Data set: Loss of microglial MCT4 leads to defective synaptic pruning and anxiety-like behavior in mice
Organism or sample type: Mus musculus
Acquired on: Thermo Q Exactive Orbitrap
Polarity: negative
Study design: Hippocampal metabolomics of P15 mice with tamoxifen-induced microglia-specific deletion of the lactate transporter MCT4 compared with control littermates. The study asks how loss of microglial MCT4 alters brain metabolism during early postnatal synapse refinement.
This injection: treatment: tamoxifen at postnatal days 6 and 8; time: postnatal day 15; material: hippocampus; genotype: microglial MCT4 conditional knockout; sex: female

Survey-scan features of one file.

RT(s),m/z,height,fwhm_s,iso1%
142,313.165,3.6e3,3,-
143,239.059,5.8e4,2,-
143,301.217,4.7e4,2,-
143,524.278,2.5e4,5,26
143,165.040,1.8e4,3,-
145,297.243,2.1e4,8,-
145,213.185,4.3e4,2,-
145,117.019,2.6e4,5,-
145,132.030,6.7e3,5,-
145,116.932,6.3e3,6,-
145,470.286,6.0e3,34,-
145,579.357,5.5e3,18,-
145,134.864,4.8e3,8,-
145,597.368,4.2e3,9,-
146,69.008,2.6e4,5,-
146,187.097,2.0e4,4,-
146,868.598,6.8e3,25,-
146,521.391,5.6e3,27,-
146,115.013,5.3e3,9,-
146,393.286,4.9e3,12,-
147,552.273,5.1e4,3,28
147,377.290,2.9e4,63,-
147,554.346,2.8e4,13,-
147,842.582,9.8e3,34,-
147,375.268,8.7e3,42,-
147,850.559,6.5e3,18,-
147,185.117,4.0e3,8,-
147,221.081,3.5e3,4,-
147,251.201,6.9e4,3,-
147,180.033,1.8e4,12,-
147,119.035,1.0e4,4,-
147,429.213,6.2e3,3,-
147,160.934,5.7e3,13,-
147,509.261,5.4e3,15,-
147,226.996,5.1e3,11,-
147,158.870,4.8e3,6,-
147,241.073,4.7e3,7,-
147,213.015,4.7e3,11,-
147,289.129,4.5e3,13,-
147,530.301,4.4e3,16,-
147,315.145,4.4e3,14,-
147,259.119,4.2e3,14,-
147,213.076,4.1e3,12,-
147,701.538,3.9e3,5,-
147,122.974,3.8e3,5,-
147,164.020,3.6e3,11,-
147,101.059,3.5e3,6,-
148,657.528,9.4e4,2,52
148,141.019,6.6e4,2,-
148,122.035,6.5e4,5,-
148,144.019,2.8e4,2,-
148,142.015,2.1e4,2,-
148,276.029,7.9e3,10,-
148,189.041,6.9e3,5,-
148,114.018,3.6e3,15,-
148,277.217,9.4e4,3,20
148,171.102,3.4e4,3,-
148,157.122,1.8e4,4,-
148,138.889,5.1e3,3,-
148,115.002,4.8e3,26,-
148,85.028,3.9e3,15,-
149,239.201,3.6e4,2,-
149,157.086,1.1e4,3,-
149,82.016,4.1e3,3,-
150,500.278,3.0e4,4,26
150,150.001,4.4e3,6,-
150,851.563,4.0e3,5,-
150,885.549,7.4e4,4,56
151,90.008,7.1e4,3,-
151,93.008,4.5e4,7,-
151,97.003,1.5e4,7,-
151,524.278,2.5e4,4,25
151,826.560,1.5e4,13,-
151,119.035,1.1e4,5,-
151,103.016,1.1e4,6,-
151,390.291,8.3e3,3,-
151,131.043,7.3e3,6,-
151,214.073,6.2e3,13,-
151,151.025,5.8e3,17,-
151,135.055,5.5e3,13,-
151,817.579,4.7e3,4,-
151,147.945,4.0e3,10,-
151,152.045,3.6e3,3,-
151,345.155,2.9e3,3,-
152,528.272,1.9e4,3,-
152,469.291,7.7e3,11,-
153,158.010,6.5e3,6,-
153,331.140,4.9e3,29,-
153,125.059,4.1e3,10,-
153,362.283,4.0e3,14,-
153,187.073,3.8e3,6,-
153,287.113,3.0e3,6,-
153,108.019,5.5e4,2,-
153,93.008,4.9e4,2,-
153,99.018,4.7e4,2,-
153,711.505,3.0e4,1,53
153,777.625,1.7e4,1,-
153,116.923,5.6e3,16,-
154,557.496,8.3e4,2,32
154,399.220,6.8e4,2,-
154,124.014,5.2e4,2,-
154,175.025,8.0e3,12,-
154,121.003,7.1e3,5,-
154,162.077,6.5e3,14,-
154,166.015,6.3e3,4,-
154,209.057,6.1e3,13,-
154,181.051,5.8e3,6,-
154,216.088,5.7e3,7,-
154,185.057,5.7e3,6,-
154,190.036,5.4e3,4,-
154,130.943,5.4e3,16,-
154,213.052,5.2e3,11,-
154,213.149,4.9e3,9,-
154,183.042,4.8e3,10,-
154,194.046,4.6e3,5,-
154,154.027,4.4e3,4,-
154,169.038,4.3e3,6,-
154,111.007,4.1e3,14,-
154,113.034,4.0e3,6,-
154,226.996,3.8e3,2,-
154,132.006,3.5e3,2,-
154,878.497,3.2e3,6,-
155,844.607,8.9e3,44,-
155,289.129,3.1e3,4,-
156,772.528,6.1e4,30,55
156,583.512,5.6e4,3,39
156,349.205,1.6e4,3,-
156,125.898,8.3e3,6,-
156,527.253,8.1e3,21,-
156,882.528,7.8e3,19,-
156,143.106,5.6e3,15,-
156,390.277,5.6e3,8,-
156,171.138,5.0e3,9,-
156,313.165,4.5e3,7,-
156,225.113,4.4e3,8,-
157,389.283,5.1e4,62,23
157,121.028,4.0e4,3,-
157,810.506,1.2e4,12,58
157,169.086,4.4e3,20,-
157,415.324,4.4e3,3,-
157,509.261,4.0e3,4,-
157,207.011,3.8e3,4,-
157,223.118,3.3e3,5,-
157,500.278,2.3e4,5,32
157,125.899,9.1e3,14,-
157,299.223,5.6e3,3,-
157,148.025,5.0e3,6,-
157,389.521,3.6e3,4,-
157,243.123,3.6e3,3,-
157,85.028,3.4e3,4,-
157,425.268,3.4e3,4,-
157,548.425,3.4e3,11,-
158,185.057,3.6e3,6,-
158,797.533,1.3e4,4,51
158,240.076,5.2e3,6,-
158,359.171,4.0e3,8,-
158,190.036,3.8e3,4,-
159,239.059,1.9e4,3,-
159,311.296,7.3e3,3,-
159,181.051,5.2e3,6,-
159,878.496,3.2e3,5,-
159,194.046,3.1e3,5,-
159,365.247,5.5e4,2,-
159,609.528,4.6e4,2,40
159,390.299,3.8e4,6,-
159,375.275,3.7e4,2,-
159,390.291,2.7e4,2,-
159,375.220,1.8e4,2,-
159,367.244,1.7e4,2,-
159,125.023,4.8e3,19,-
160,177.040,5.2e3,6,-
160,791.536,4.2e3,8,-
160,123.038,4.2e3,4,-
160,125.899,9.0e3,4,-
160,156.000,5.7e3,20,-
160,156.990,5.3e3,36,-
160,301.129,4.3e3,16,-
160,287.113,3.5e3,5,-
160,804.575,3.0e3,5,-
161,429.213,4.1e3,11,-
161,140.045,3.7e3,4,-
161,345.155,3.6e3,6,-
161,147.030,5.9e4,7,-
161,141.019,5.0e4,3,-
161,159.030,3.0e4,7,-
161,155.035,2.2e4,7,-
161,128.011,1.4e4,18,-
161,160.014,9.0e3,6,-
161,154.027,6.4e3,4,-
161,160.025,5.6e3,13,-
161,169.015,4.6e3,4,-
161,197.046,3.7e3,7,-
162,415.306,6.5e4,3,-
162,391.262,1.8e4,2,-
162,389.350,8.8e3,56,-
162,172.957,6.3e3,20,-
162,222.120,5.0e3,14,-
162,106.016,4.9e3,8,-
162,135.055,4.8e3,5,-
162,97.064,4.6e3,35,-
